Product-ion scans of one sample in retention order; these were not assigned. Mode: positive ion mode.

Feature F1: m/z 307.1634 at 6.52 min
strong (>30%): 102.0896 111.0435 112.9920 124.9963 125.0163 128.9884 131.0103 133.0847 136.9280 146.1086 148.9883 149.0946 154.9397 166.0550 178.0941 181.9582 183.0310 184.0752 185.0723 187.1058 189.1313 198.9604 209.0498 241.0368 246.0493 252.1653 267.7984 272.0098

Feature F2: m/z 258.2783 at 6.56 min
strong (>30%): 171.1035 172.1097 256.2039 256.2907
medium (5-30%): 95.0853 99.0432 109.0974 119.0150 119.9221 123.0767 136.9259 139.0086 157.0975 158.9590 160.9172 161.0763 170.0905 173.1069 184.1069 185.1156 188.1417 198.9392 201.8044 209.0814 224.1532 231.0894 235.9892 241.0734

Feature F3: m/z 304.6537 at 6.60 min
strong (>30%): 107.0839 109.0640 117.0730 118.0733 119.0821 121.1039 123.1163 124.0832 133.0650 136.9357 145.0960 163.0701 173.1250 184.0713 194.9615 201.1599 207.1402 222.1045 224.0962 242.0051 244.2602 247.1115 249.1871 256.9088 266.1036 269.9192 277.1111 303.1230

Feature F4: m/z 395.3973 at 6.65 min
strong (>30%): 140.1414
medium (5-30%): 106.0753 121.0998 127.1035 141.1451 142.1495 145.1023 149.0292 158.9992 175.0265 184.0757 201.1575 204.1011 206.9458 214.0869 239.1490 247.1308 273.1666 281.1017 282.1304 305.0915 316.8521 317.0647 325.1641 368.1704 379.3014 384.2714 393.2931

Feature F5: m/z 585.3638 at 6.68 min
strong (>30%): 151.1505 179.1408 184.0731 189.1641 192.1486 215.1774 255.0940 257.0911 265.1148 269.0668 285.0970 304.2784 305.1949 331.2587 349.2638 354.2647 357.2126 363.2528 396.8179 413.1976 423.3105 424.3095 425.3310 439.2804 459.2519 473.1905 515.1914 563.2872

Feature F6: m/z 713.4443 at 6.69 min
strong (>30%): 713.4447
medium (5-30%): 132.0534 226.9508 239.1273 297.1582 320.9106 326.2019 331.1850 339.1830 349.1855 353.2437 357.1409 363.1767 363.3024 366.1641 378.2088 389.2420 395.2809 419.9380 496.3391 547.2151 591.1431 601.2583 601.3098 602.2690 616.2231 637.0882 637.2690

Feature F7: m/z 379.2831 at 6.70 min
strong (>30%): 93.0680 121.1019 137.0933 143.0834 146.0050 147.0796 157.0101 160.8843 184.9963 187.1111 187.1411 195.1368 197.9858 222.9568 227.1788 236.1298 240.9991 249.1810 251.0791 257.1069 275.1073 282.2305 284.9655 289.0927 291.1403 313.2042 331.2167 333.2382

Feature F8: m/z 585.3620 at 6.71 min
strong (>30%): 331.2638 353.2670 355.2671 423.3064
medium (5-30%): 137.0957 155.0685 171.8417 183.1116 213.1007 217.0938 219.0159 236.7449 242.2861 250.9940 275.1667 303.2734 349.2636 349.6692 350.2748 360.0770 372.2177 387.1714 423.3594 484.1940 515.2137 527.3235 583.2192 583.3843

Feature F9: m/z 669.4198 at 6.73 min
strong (>30%): 601.2648 602.2690 669.4112
medium (5-30%): 133.0821 184.0823 195.1018 223.2181 237.1105 259.2108 272.9391 275.1334 308.0913 319.2217 321.1812 335.2136 339.1349 367.2384 374.2282 389.0962 394.3036 402.2195 409.3197 419.1891 421.2314 461.0850 623.2183 627.2194 635.2466

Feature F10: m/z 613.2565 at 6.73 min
strong (>30%): 123.0390 125.1296 137.1304 144.0515 158.1192 165.0534 253.1835 256.3020 280.1243 282.9830 283.9312 295.2020 306.1764 313.2745 314.9589 315.1920 317.8123 321.1562 327.2339 335.1844 351.1478 362.0431 376.2408 417.2825 563.3287 566.1808 595.2625 596.2514

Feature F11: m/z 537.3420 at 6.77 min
strong (>30%): 537.3397
medium (5-30%): 69.0551 105.8683 115.0384 133.1145 173.1252 175.1528 179.1075 227.0199 231.1317 245.2258 261.1245 264.9690 271.1570 273.1335 319.1660 323.2360 335.0028 342.4091 349.1819 363.2110 390.1851 409.2720 445.2364 460.9447 498.2478 532.2850 535.3289

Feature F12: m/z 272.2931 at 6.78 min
strong (>30%): 96.0854 103.0953 108.0894 120.0834 123.0922 135.0804 135.9191 155.0710 156.0814 158.9263 165.0690 171.0999 175.1502 184.1057 185.1291 186.9805 199.0571 211.0631 213.1066 243.1265 244.1454 263.1675 270.2198 270.3121
medium (5-30%): 270.1419

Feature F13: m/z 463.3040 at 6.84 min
strong (>30%): 463.2984
medium (5-30%): 97.0652 109.0620 123.0457 133.0891 142.0543 147.1109 150.0731 161.0963 168.0763 180.1022 207.1030 235.0878 243.1790 253.1108 255.1478 260.1378 282.9898 333.1726 339.1681 343.1420 349.1704 349.2128 355.1822 383.1596 400.2407 403.2762 461.2740

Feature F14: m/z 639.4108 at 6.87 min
strong (>30%): 296.1199 365.1349 392.9660 474.4993 636.4376 639.4101
medium (5-30%): 165.0871 185.0047 205.1290 239.1091 273.1141 311.1425 315.1646 317.1712 319.0028 342.2216 343.2275 351.1823 366.1365 395.2220 408.2101 460.2959 497.1737 523.9339 556.4310 560.0330 573.0371 635.8840

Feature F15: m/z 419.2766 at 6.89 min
strong (>30%): 419.2758
medium (5-30%): 97.0614 109.0663 110.9743 123.0803 135.0759 139.0884 151.0771 155.0686 156.0367 161.0789 171.0642 189.1587 255.0623 261.1471 273.1271 289.2080 293.1443 331.2601 334.2747 340.9340 349.2676 361.2301 362.2157 369.2328 377.1609 380.8923 389.2030

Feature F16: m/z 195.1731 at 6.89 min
strong (>30%): 46.9351 98.9589 98.9767 105.0692 107.0804 109.9640 118.0810 120.9507 128.0611 133.0962 138.9583 149.0656 156.9779 174.9685

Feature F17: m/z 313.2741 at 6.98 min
strong (>30%): 97.0339 108.0500 109.0641 109.0952 113.0617 117.0672 123.0757 124.9895 131.0785 134.9993 135.1219 144.0874 147.1302 149.0970 149.1262 150.9448 153.9625 156.0862 159.1144 173.1303 179.0647 188.9806 193.1207 212.1080 253.2724 257.1131 276.9144 298.1916

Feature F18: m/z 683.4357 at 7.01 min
strong (>30%): 680.4541 681.4113 683.4346
medium (5-30%): 121.0647 158.9966 197.1215 203.7969 226.9600 231.1378 232.1405 264.1274 270.3143 271.3210 293.1669 307.1459 315.1502 327.2130 332.2019 372.2449 376.2466 384.8997 385.1770 407.1369 420.1877 437.1515 487.4362 516.3215 622.6284

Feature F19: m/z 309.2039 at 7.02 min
strong (>30%): 107.0431 110.9703 119.1085 130.9991 133.0642 136.9385 139.0675 142.9433 143.0766 167.1213 177.0865 194.0406 194.9760 197.1106 198.9985 201.0279 201.0774 201.8697 207.0176 211.1329 219.0934 220.0927 221.0090 224.1565 235.0610 243.0928 268.9334 307.1464

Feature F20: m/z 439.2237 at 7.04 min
strong (>30%): 67.9991 119.0912 133.0859 135.1155 137.1309 146.9930 155.0060 159.1150 174.9845 175.1100 176.1132 181.1218 186.1381 195.0566 209.0788 219.1165 222.1407 258.9873 262.1551 285.2181 293.1752 341.3167 372.2569 378.7400 393.2227 410.9131 437.2459 437.3185

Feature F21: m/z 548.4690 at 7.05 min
strong (>30%): 270.3136
medium (5-30%): 271.3180 279.1519 293.1656 415.2291
weak (<5%): 97.9892 119.0846 141.0199 201.1181 263.1582 271.0707 277.1727 278.9504 313.1011 504.3266 546.3389

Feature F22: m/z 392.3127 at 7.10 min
strong (>30%): 98.8520 98.9054 105.0651 123.0789 149.0219 160.9904 162.0047 172.9760 179.1422 181.0947 186.0836 193.0850 197.0154 210.1418 235.0363 251.1045 254.0969 254.2765 255.2817 259.1386 273.0974 298.8866 321.3281 335.2178 336.1550 345.2324 389.2488 390.2992

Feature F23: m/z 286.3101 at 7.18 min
strong (>30%): 98.9768 99.0382 119.0347 123.1144 124.1235 129.0451 129.0723 133.0978 135.0806 139.0745 150.9696 152.9766 159.0822 167.0878 184.1233 187.0924 214.8916 214.9500 216.9270 225.0841 227.0592 284.3246
medium (5-30%): 115.0514 117.0690 127.9599 173.0338 255.1230 268.9301

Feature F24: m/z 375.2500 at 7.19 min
strong (>30%): 375.2489
medium (5-30%): 97.0635 111.1129 131.0859 135.0760 157.0478 159.1148 164.1041 169.0954 183.1093 185.0941 201.1351 201.1633 203.1726 249.1118 249.1501 258.1552 264.1155 276.9363 283.3087 289.1552 308.0853 315.2142 318.2178 318.9141 325.1895 333.9073 346.2172

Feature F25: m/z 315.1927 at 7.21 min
strong (>30%): 107.0843 117.0690 119.0888 131.0849 145.0993 191.0689 199.0630 239.1893 244.8896
medium (5-30%): 101.0608 105.0754 116.0591 124.0814 125.0899 129.0688 145.0473 159.1098 160.9932 161.0513 169.0985 177.0176 187.1441 194.9121 195.1150 207.0462 211.1502 241.1942 268.2875

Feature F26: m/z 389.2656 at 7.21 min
strong (>30%): 121.0649 121.0999 133.8873 149.0192 153.9406 167.0364 169.0177 194.1182 207.1121 221.1422 237.9289 249.1124 259.1475 281.7263 295.8940 299.2105 321.1715 331.1928 334.2496 339.2313 340.0933 349.1862 351.2794 355.1847 361.1888 386.2446 387.2966 387.3327

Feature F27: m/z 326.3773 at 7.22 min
strong (>30%): 119.0834 187.2245 326.3769
medium (5-30%): 77.0960 92.0591 104.0619 105.0693 144.9395 147.1016 151.0381 152.1040 158.9491 159.0872 165.1179 167.1393 174.9872 181.0655 183.9991 185.2052 186.2173 186.2407 191.0169 207.0921 214.2531 225.0394 239.1492 297.0146 310.3286

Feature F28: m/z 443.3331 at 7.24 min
strong (>30%): 443.3330
medium (5-30%): 119.0803 135.0875 149.1289 155.0057 159.1173 162.1265 165.0802 176.1474 185.1335 197.0818 200.1596 201.1972 210.1074 215.1513 221.1835 233.8846 253.1083 271.0000 274.1611 280.8681 294.3007 298.1510 328.7740 335.3202 367.2509 440.4055 441.3026

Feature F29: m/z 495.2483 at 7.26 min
strong (>30%): 134.9866 493.2677 495.2435
medium (5-30%): 144.0758 149.1314 155.0415 171.1071 176.9941 197.0128 201.1493 209.0170 215.0172 225.0782 228.0861 247.0623 247.1060 248.1427 267.0437 269.1424 317.1289 319.0777 373.8600 383.2560 423.3596 433.2492 460.1596 477.2463 493.3038

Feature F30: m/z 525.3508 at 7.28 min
strong (>30%): 253.1063 525.3498
medium (5-30%): 117.0906 163.1469 175.1267 177.1139 184.0804 186.1300 221.1451 252.1435 278.1499 292.1401 293.1702 302.1163 348.6768 355.0984 355.2390 355.3160 389.2505 391.2539 425.2988 427.9297 433.1414 458.8029 464.8336 480.1872 497.1948 523.3573

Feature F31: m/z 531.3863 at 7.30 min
strong (>30%): 531.3849
medium (5-30%): 108.0813 115.0706 140.1444 166.0372 169.0384 181.1244 215.1046 224.9885 231.1289 246.0339 252.1434 263.1549 284.3380 291.9359 294.1675 297.1003 306.2574 335.1744 353.0534 365.1827 387.2242 391.2871 399.2563 405.2599 412.6779 419.2863 445.3461

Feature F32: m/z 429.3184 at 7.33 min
strong (>30%): 429.3176
medium (5-30%): 279.0268 283.8582 290.2550 313.2454 423.8304
weak (<5%): 125.0587 146.9905 149.1459 174.0983 181.1486 187.0216 187.0733 203.9164 214.1657 243.2012 305.2411 307.0624 315.1752 325.1033 328.1730 347.1472 371.2397 373.2442 377.2655 395.9760 426.2596 427.3204

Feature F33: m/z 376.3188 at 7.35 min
strong (>30%): 119.0844 123.0789 124.1144 135.0503 137.1306 144.0899 150.1366 153.0946 155.0065 163.1466 165.0562 171.0626 171.1146 173.0519 177.0253 187.0948 189.0409 191.1153 207.0917 253.8494 264.1196 275.1404 289.1096 305.1469 319.1802 337.1956 348.2007 353.6890

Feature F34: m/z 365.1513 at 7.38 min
strong (>30%): 97.0987 109.1099 111.0423 114.0501 121.1019 125.0578 134.0991 140.8473 148.1087 153.0749 159.1171 163.1517 166.1191 167.1143 168.1105 169.0848 178.9371 192.1320 194.1144 196.1252 207.1863 221.1478 238.1036 275.0876 291.1879 303.1407 335.0356 363.2387

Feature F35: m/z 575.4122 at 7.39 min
strong (>30%): 297.2384 575.4113
medium (5-30%): 115.0790 127.1079 195.1036 223.0936 253.1361 253.7258 255.0623 269.0342 277.1812 298.2414 302.2170 303.2204 319.1305 336.9363 349.1769 351.1559 376.2414 378.2245 390.2441 405.2155 436.1449 438.9760 443.1768 458.3036 504.7909 515.3224

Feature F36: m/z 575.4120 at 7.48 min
strong (>30%): 307.1620 309.2089 575.4065
medium (5-30%): 134.9996 163.0680 181.0413 198.1457 226.1094 247.1559 270.1161 301.1345 306.2225 307.2215 308.1456 308.2529 316.6610 328.0959 332.2729 333.9075 350.1723 361.2492 376.2572 416.8243 461.1674 475.2149 494.8112 500.9308 558.3058

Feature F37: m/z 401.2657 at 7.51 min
strong (>30%): 399.3071
medium (5-30%): 89.0346 93.0642 96.0854 138.1323 149.0947 151.0452 158.0519 159.0844 166.0832 167.0722 178.1339 210.9880 235.1474 244.1392 255.1564 275.1668 281.2518 286.8636 287.1469 293.2258 311.2832 326.8745 335.9542 337.8758 341.1764 345.1965 389.1165

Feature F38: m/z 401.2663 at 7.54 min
strong (>30%): 399.3040
medium (5-30%): 95.0833 107.0450 121.0625 123.0414 129.0155 131.0838 139.0015 147.0338 166.0419 189.1285 190.0054 212.1604 214.0606 216.1126 219.2458 242.9776 258.1132 289.1097 294.2662 296.3080 303.2100 331.2141 341.1830 342.2033 359.1848 374.2481 399.1843

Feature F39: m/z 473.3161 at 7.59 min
strong (>30%): 111.1148 161.1116 175.0790 202.1381 225.0732 280.1570 281.1583 288.2507 302.1331 323.1286 341.1750 346.1721 363.1932 450.6787 470.3674 471.3103 473.3094
medium (5-30%): 112.9961 149.0931 175.1470 191.0631 209.1533 286.1898 299.1342 359.1976 359.2537 449.2072 458.1841

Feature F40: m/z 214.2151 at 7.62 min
strong (>30%): 87.0531 97.9673 103.0550 105.0670 111.9828 119.0854 120.9967 135.0063 139.0014 153.0181 159.0416 169.0173 169.0769 181.0383 183.0792
medium (5-30%): 120.9595

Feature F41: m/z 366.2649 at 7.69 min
strong (>30%): 111.0432 120.0942 121.1003 123.1134 128.0564 133.0868 134.0943 142.0708 147.1157 148.1100 149.0927 157.0985 159.0215 166.1187 167.1049 172.1067 176.1015 177.1045 179.0384 194.1164 210.1069 212.1274 230.0373 239.1717 241.1225 307.0722 325.1992 358.3904

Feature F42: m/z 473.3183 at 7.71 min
strong (>30%): 341.1765
medium (5-30%): 93.0717 102.0613 135.0779 163.1464 180.8561 189.0543 192.1428 203.1397 207.1344 220.1422 233.0902 237.1153 259.1819 263.0767 302.1361 302.2014 322.1129 340.1951 342.1812 343.1898 345.1726 347.1953 371.2925 388.0723 438.2166 447.3338 471.3146

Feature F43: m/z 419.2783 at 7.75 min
strong (>30%): 123.0413 124.1166 127.0742 133.0984 167.0026 178.9982 193.0379 224.8748 267.0594 287.2142 291.2275 302.0331 305.2511 331.2900 341.1689 347.2468 348.1932 359.1862 361.2790 381.4438 386.2282 387.2417 401.2560 401.2949 402.1482 402.2625 408.3021 417.1570

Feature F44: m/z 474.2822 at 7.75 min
strong (>30%): 121.0654 159.1145 174.1296 175.1071 184.1095 185.0830 199.9791 202.1173 203.1282 220.1325 238.1427 242.9216 302.1395 327.6665 354.2244 362.1638 387.3398 414.2580 474.2792
medium (5-30%): 100.0029 118.0961 119.0497 176.1161 193.0849 279.1594 298.1230 303.1787 447.1070

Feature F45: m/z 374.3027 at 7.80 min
strong (>30%): 115.0747 119.0781 151.0696 151.0868 161.0636 166.1703 177.0862 188.1116 199.0542 205.0888 211.1267 215.0838 217.0820 219.0925 219.8296 229.1208 231.1558 243.0923 251.1201 271.1176 287.2075 289.0757 295.1613 304.1811 306.2290 317.1827 357.2414 374.3011

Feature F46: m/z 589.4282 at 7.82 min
strong (>30%): 195.0396 237.1020 263.1611 277.1961 281.0849 333.2722 487.3306 531.3237 587.3575 589.4254
medium (5-30%): 153.0872 158.1170 175.1359 225.0838 239.1120 319.1767 331.2540 335.1886 339.1758 377.2226 459.1220 468.0654 469.7505 499.4792 502.2765 508.3028 528.3526 530.3170

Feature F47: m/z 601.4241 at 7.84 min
strong (>30%): 108.0814 123.0417 135.1177 157.1216 176.1344 178.1556 186.1199 198.1180 239.1710 258.2833 279.0862 297.0971 336.1776 339.2609 349.2274 363.2422 387.2273 389.2448 390.2594 411.4421 432.7525 438.3516 448.3126 516.3723 576.4059 598.4198 599.3350 599.4000

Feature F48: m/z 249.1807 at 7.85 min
strong (>30%): 91.0536 95.0874 120.9555 125.0878 127.1104 130.9605 135.1201 138.0835 145.0043 145.0618 150.0102 159.1049 167.9071 175.0294 177.0737 178.0786 181.0201 215.0669 228.8594 230.1952
medium (5-30%): 107.0843 126.0513 130.9969 186.0487 203.0763

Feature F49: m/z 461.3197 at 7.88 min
strong (>30%): 459.3036 459.3323 461.3193
medium (5-30%): 123.1123 130.0851 131.0015 134.9998 137.0913 149.0197 162.0607 163.1088 165.0847 210.1076 211.0636 215.0318 217.1530 218.9281 240.1289 245.1110 266.1761 280.1220 297.0697 302.1788 306.1671 336.0462 371.2376 379.1896 458.3445

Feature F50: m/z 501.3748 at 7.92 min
strong (>30%): 501.3783
medium (5-30%): 86.0386 96.0874 103.1340 112.9955 137.0562 140.0807 152.9986 165.0921 195.0119 208.1242 218.0863 236.1177 249.1718 251.1613 275.1270 281.1317 323.2039 344.2014 345.2546 361.2830 406.2218 431.3161 437.7676 438.2758 486.3734 498.0037 499.2347

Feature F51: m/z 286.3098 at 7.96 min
strong (>30%): 91.0688 105.0685 107.0884 116.0591 117.0695 117.0971 131.0853 133.0963 133.1193 144.0854 147.1185 175.0346 203.0818 224.1416 226.0497 239.0939 284.2173
medium (5-30%): 135.0598 145.1025 158.1097 171.1176 183.0285 189.1261 200.1907 207.1494 209.0271 214.1221 281.0620

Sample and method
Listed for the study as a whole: Acropora, Porites
MS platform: maXis
Study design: Coral holobionts on remote reef islands were sampled along transects across the interface with competing algae or other corals. Samples A to E run from coral, through the interaction zone, into the competitor. The study tests how self versus non-self interactions change the coral metabolome.
Method: maXis qTOF positive mode
Material: coral or algae tissue disc
Transect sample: E
Setting: Millennium island
Extract: 70% methanol
Project: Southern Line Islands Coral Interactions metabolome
